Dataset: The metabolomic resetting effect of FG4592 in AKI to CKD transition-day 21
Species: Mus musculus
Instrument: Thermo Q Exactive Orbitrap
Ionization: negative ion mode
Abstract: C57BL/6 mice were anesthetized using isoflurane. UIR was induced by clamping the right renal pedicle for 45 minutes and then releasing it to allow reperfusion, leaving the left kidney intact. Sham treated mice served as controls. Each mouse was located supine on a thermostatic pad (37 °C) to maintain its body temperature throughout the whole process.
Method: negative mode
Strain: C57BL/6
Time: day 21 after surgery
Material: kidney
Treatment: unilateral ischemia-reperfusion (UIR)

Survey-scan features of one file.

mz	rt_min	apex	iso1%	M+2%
340.188	6.43	3.0e4	-	-
211.082	6.43	2.6e4	-	-
181.005	6.44	5.9e5	12	34
115.919	6.44	3.9e5	-	-
162.055	6.44	3.9e5	-	-
208.934	6.44	3.5e5	-	-
266.020	6.44	2.2e5	-	-
297.958	6.44	1.8e5	-	-
280.956	6.44	1.8e5	-	-
210.931	6.44	1.6e5	-	-
312.014	6.44	1.4e5	25	50
215.032	6.44	1.4e5	-	-
218.103	6.44	1.3e5	-	-
433.115	6.44	1.1e5	23	-
253.968	6.44	1.0e5	-	-
371.998	6.44	8.1e4	-	-
199.030	6.44	7.6e4	-	-
200.019	6.44	7.1e4	-	-
244.038	6.44	7.0e4	-	-
174.022	6.44	6.4e4	-	-
100.932	6.44	5.8e4	-	-
217.029	6.44	5.4e4	-	-
345.964	6.44	5.1e4	-	-
377.086	6.44	4.7e4	-	-
222.026	6.44	4.7e4	-	-
116.919	6.44	4.4e4	-	-
209.934	6.44	3.9e4	-	-
280.974	6.44	3.6e4	-	-
275.097	6.44	2.9e4	-	-
155.865	6.44	2.8e4	-	-
88.011	6.44	2.6e4	-	-
151.025	6.47	2.5e5	-	-
204.069	6.47	1.6e5	-	-
198.023	6.47	1.5e5	-	-
277.083	6.47	1.3e5	-	-
327.991	6.47	9.9e4	-	-
198.040	6.47	8.6e4	-	-
550.142	6.47	8.4e4	-	-
196.903	6.47	7.4e4	-	-
268.018	6.47	7.1e4	-	-
371.135	6.47	5.6e4	-	-
258.135	6.47	5.1e4	-	-
132.922	6.47	5.0e4	-	-
286.912	6.47	4.5e4	-	-
231.931	6.47	4.2e4	-	-
347.960	6.47	3.9e4	-	-
232.925	6.47	3.6e4	-	-
324.945	6.47	3.5e4	-	-
334.133	6.47	3.2e4	-	-
196.910	6.47	2.7e4	-	-
134.893	6.49	7.3e5	-	-
143.914	6.49	4.3e5	-	-
206.082	6.50	3.1e5	14	-
295.130	6.50	4.5e4	-	-
275.104	6.50	3.2e4	-	-
279.102	6.50	2.7e4	-	-
294.085	6.51	1.4e5	10	-
248.079	6.51	6.3e4	-	-
284.056	6.51	4.6e4	-	-
134.046	6.52	4.9e5	-	-
153.054	6.52	3.8e4	-	-
109.003	6.54	2.2e5	-	-
310.087	6.54	2.8e4	-	-
222.077	6.55	3.4e4	-	-
158.977	6.56	6.6e5	-	-
227.997	6.56	7.0e4	-	-
208.061	6.56	3.1e4	-	-
247.028	6.56	4.2e4	-	-
247.963	6.56	3.6e4	-	-
288.937	6.56	3.5e4	-	-
455.098	6.57	2.3e5	20	-
117.018	6.57	2.5e5	-	-
182.081	6.57	4.6e4	-	-
394.057	6.58	4.4e4	-	-
367.038	6.58	2.9e4	-	-
331.061	6.59	2.9e4	-	-
257.061	6.59	2.7e4	-	-
145.086	6.61	7.6e4	-	-
274.891	6.61	3.3e4	-	-
195.113	6.61	3.2e4	-	-
143.914	6.61	4.1e5	-	-
164.071	6.61	4.0e5	-	-
109.003	6.61	2.5e5	-	-
404.193	6.62	5.0e5	20	4
137.023	6.62	2.9e5	-	-
144.915	6.63	5.6e4	-	-
175.097	6.64	4.4e4	-	-
214.108	6.64	5.3e4	-	-
359.126	6.66	2.0e5	19	-
188.038	6.66	4.2e4	-	-
299.071	6.66	5.8e4	-	-
241.976	6.66	5.4e4	-	-
158.977	6.68	6.4e5	-	-
137.023	6.68	2.9e5	-	-
143.914	6.70	3.9e5	-	-
401.157	6.70	2.7e4	-	-
116.927	6.71	6.3e5	-	-
116.070	6.71	4.7e5	-	-
117.018	6.71	2.7e5	-	-
109.003	6.71	2.6e5	-	-
